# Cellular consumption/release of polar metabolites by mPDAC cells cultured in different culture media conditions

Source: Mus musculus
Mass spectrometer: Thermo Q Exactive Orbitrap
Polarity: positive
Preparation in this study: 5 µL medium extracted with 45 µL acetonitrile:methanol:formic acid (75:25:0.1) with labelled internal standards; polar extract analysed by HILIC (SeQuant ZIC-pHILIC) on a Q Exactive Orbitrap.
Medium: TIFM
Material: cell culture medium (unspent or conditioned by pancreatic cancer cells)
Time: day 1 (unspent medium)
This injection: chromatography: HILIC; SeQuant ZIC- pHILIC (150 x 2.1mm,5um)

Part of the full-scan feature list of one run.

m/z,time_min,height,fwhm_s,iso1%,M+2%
183.116,7.94,1.0e7,13,-,-
70.065,7.96,1.1e7,7,-,-
117.068,7.96,1.8e6,12,-,-
116.065,7.96,1.5e6,9,-,-
83.061,8.00,1.7e6,83,-,-
116.071,8.02,6.0e8,14,0,-
121.088,8.02,3.0e8,14,0,-
117.074,8.02,3.4e7,14,2,1
70.065,8.02,1.3e7,6,4,-
120.084,8.02,8.9e6,13,-,-
231.135,8.02,5.0e6,9,11,-
157.098,8.02,4.5e6,17,-,-
236.151,8.02,4.3e6,9,7,-
327.159,8.04,1.3e6,13,15,-
122.081,8.06,1.4e7,12,4,-
74.079,8.06,4.9e6,13,-,-
121.084,8.06,1.9e6,7,-,-
198.089,8.06,1.2e6,13,-,-
116.073,8.08,8.1e6,11,9,9
81.045,8.08,1.1e6,93,-,-
189.124,8.10,6.1e6,13,8,-
438.228,8.10,1.5e6,9,-,-
136.076,8.14,3.1e6,6,-,-
197.151,8.14,1.3e6,13,-,-
509.222,8.14,1.2e6,11,-,-
279.093,8.16,1.7e6,20,-,-
345.146,8.18,2.3e7,12,1,2
340.191,8.18,9.2e6,12,1,2
344.151,8.18,4.5e6,12,-,-
323.164,8.18,2.9e6,11,-,-
510.218,8.18,2.4e6,11,-,-
213.099,8.18,2.3e6,52,-,-
339.195,8.18,2.1e6,12,-,-
158.093,8.18,1.8e6,14,-,-
155.093,8.18,1.5e6,20,-,-
504.239,8.18,1.3e6,9,10,-
361.120,8.18,1.3e6,11,-,-
180.075,8.20,3.6e7,14,-,-
105.043,8.20,2.8e6,18,-,-
182.082,8.22,4.1e7,15,9,1
136.076,8.22,4.7e6,9,9,-
165.055,8.22,4.3e6,13,8,-
221.102,8.22,1.8e6,14,-,-
194.085,8.22,1.5e6,28,-,-
214.091,8.22,1.3e6,34,10,-
175.120,8.22,1.3e6,13,-,-
234.078,8.28,3.9e6,18,8,6
284.049,8.28,1.9e6,20,-,-
162.122,8.40,5.1e6,13,-,-
162.132,8.40,2.1e6,11,-,-
162.094,8.44,3.2e6,13,-,-
194.118,8.44,1.6e6,170,-,-
162.139,8.44,1.4e6,13,-,-
163.110,8.46,4.0e6,12,-,-
162.113,8.48,1.2e9,12,8,-
169.136,8.50,1.1e6,10,-,-
144.102,8.57,7.0e6,13,7,-
104.071,8.61,1.9e7,33,-,-
385.130,8.61,1.5e6,13,19,-
399.176,8.63,1.2e6,13,-,-
171.070,8.67,2.1e7,12,-,-
166.054,8.69,1.0e7,13,6,4
106.087,8.75,6.0e6,16,4,23
235.121,8.81,1.8e6,12,-,-
90.055,8.97,4.5e6,11,3,-
258.111,9.03,4.2e6,13,9,1
713.068,9.13,1.6e6,13,9,79
711.071,9.13,1.3e6,13,11,-
124.071,9.17,3.1e6,7,-,-
180.108,9.23,3.0e6,17,-,-
302.072,9.23,1.1e6,13,8,-
137.083,9.25,1.8e7,8,-,-
130.107,9.25,4.0e6,9,-,-
203.053,9.25,1.5e6,9,-,-
212.096,9.27,3.4e7,13,-,-
148.118,9.27,2.4e7,11,-,-
110.071,9.27,1.4e6,5,-,-
104.071,9.29,9.5e6,12,-,-
190.108,9.29,2.7e6,13,10,-
102.055,9.31,3.2e6,11,-,-
74.060,9.31,1.9e6,11,-,-
194.085,9.31,1.2e6,14,-,-
120.066,9.33,1.0e8,9,4,18
124.079,9.33,6.4e6,9,-,-
115.088,9.33,1.5e6,9,-,-
156.077,9.35,2.5e8,9,6,-
162.097,9.35,6.7e7,9,-,-
161.094,9.35,2.7e6,11,-,-
198.098,9.35,1.3e6,18,-,-
90.055,9.37,4.8e6,7,-,-
157.074,9.37,2.7e6,12,-,-
110.072,9.37,2.4e6,6,-,-
178.059,9.37,1.7e6,9,-,-
83.061,9.37,1.6e6,26,-,-
124.071,9.39,7.3e6,19,-,-
336.088,9.39,2.5e6,11,-,-
86.097,9.39,2.0e6,16,-,-
132.096,9.41,3.9e6,4,-,-
72.056,9.41,2.5e6,5,-,-
132.066,9.43,6.9e6,16,-,-
384.581,9.43,1.2e6,8,-,-
294.449,9.43,1.1e6,7,-,-
132.090,9.45,1.1e7,7,-,-
362.085,9.45,5.3e6,14,-,-
280.093,9.45,4.9e6,15,-,-
668.092,9.45,1.5e6,6,-,-
206.222,9.45,1.3e6,6,-,-
258.111,9.47,2.6e8,16,9,1
266.138,9.47,1.0e7,16,-,-
389.180,9.47,4.8e6,11,-,-
159.519,9.47,4.4e6,13,-,-
284.107,9.47,4.1e6,12,-,-
335.051,9.47,1.8e6,9,-,-
446.160,9.47,1.4e6,12,-,-
74.213,9.47,1.3e6,7,-,-
301.173,9.47,1.2e6,8,-,-
109.809,9.47,1.1e6,7,-,-
132.081,9.49,5.8e7,19,-,-
132.087,9.49,7.9e6,22,-,-
523.454,9.49,2.0e6,9,-,-
159.578,9.49,1.9e6,22,-,-
784.869,9.49,1.5e6,12,-,-
216.327,9.49,1.5e6,20,-,-
108.151,9.49,1.5e6,22,-,-
237.908,9.49,1.5e6,18,-,-
205.906,9.49,1.5e6,20,-,-
115.618,9.49,1.4e6,20,-,-
104.427,9.49,1.4e6,20,-,-
98.812,9.49,1.3e6,9,-,-
97.533,9.49,1.2e6,16,-,-
98.002,9.49,1.2e6,24,-,-
132.091,9.51,1.9e7,6,-,-
132.064,9.51,1.7e7,18,-,-
132.061,9.51,1.4e7,11,-,-
132.100,9.51,7.6e6,6,-,-
184.731,9.51,1.8e6,19,-,-
85.201,9.51,1.5e6,16,-,-
74.217,9.51,1.5e6,14,-,-
119.963,9.51,1.3e6,20,-,-
320.608,9.51,1.1e6,20,-,-
72.056,9.53,4.7e6,14,-,-
87.079,9.53,4.6e6,19,-,-
865.320,9.53,2.9e6,9,-,-
586.856,9.53,1.8e6,19,-,-
192.272,9.53,1.5e6,18,-,-
506.439,9.53,1.5e6,16,-,-
165.625,9.53,1.4e6,22,-,-
74.852,9.53,1.4e6,20,-,-
158.611,9.53,1.3e6,6,-,-
287.221,9.53,1.3e6,15,-,-
72.699,9.53,1.2e6,12,-,-
79.115,9.53,1.2e6,19,-,-
82.647,9.53,1.2e6,18,-,-
107.608,9.53,1.1e6,22,-,-
485.011,9.53,1.1e6,15,-,-
132.077,9.55,7.2e9,20,0,-
133.080,9.55,3.1e8,20,1,-
263.147,9.55,8.4e7,12,10,-
133.074,9.55,7.3e7,20,-,-
424.009,9.55,2.2e6,9,-,-
350.418,9.55,2.2e6,16,-,-
159.462,9.55,2.1e6,20,-,-
264.962,9.55,1.8e6,15,-,-
301.951,9.55,1.7e6,18,-,-
469.815,9.55,1.6e6,15,-,-
71.804,9.55,1.5e6,13,-,-
283.111,9.55,1.4e6,11,-,-
94.785,9.55,1.1e6,24,-,-
638.095,9.57,3.8e6,8,-,-
91.059,9.57,2.8e6,16,-,-
523.469,9.57,2.1e6,18,-,-
424.000,9.57,2.1e6,16,-,-
92.482,9.57,1.9e6,20,-,-
464.238,9.57,1.9e6,5,-,-
384.584,9.57,1.8e6,12,-,-
221.039,9.57,1.6e6,19,-,-
128.710,9.57,1.5e6,19,-,-
173.116,9.57,1.5e6,16,-,-
341.049,9.57,1.4e6,9,-,-
201.666,9.57,1.4e6,11,-,-
88.810,9.57,1.2e6,20,-,-
117.451,9.57,1.2e6,8,-,-
132.073,9.58,5.4e7,11,-,-
132.070,9.58,2.8e7,16,-,-
132.067,9.58,9.4e6,14,-,-
159.522,9.58,4.5e6,22,-,-
662.516,9.58,2.1e6,21,-,-
294.446,9.58,1.9e6,19,-,-
256.782,9.58,1.9e6,15,-,-
216.330,9.58,1.7e6,9,-,-
98.822,9.58,1.7e6,6,-,-
109.809,9.58,1.6e6,12,-,-
211.764,9.58,1.6e6,13,-,-
168.776,9.58,1.6e6,11,-,-
395.814,9.58,1.5e6,18,-,-
197.556,9.58,1.4e6,21,-,-
245.197,9.58,1.3e6,14,-,-
119.329,9.58,1.3e6,19,-,-
109.254,9.58,1.2e6,15,-,-
176.483,9.58,1.2e6,12,-,-
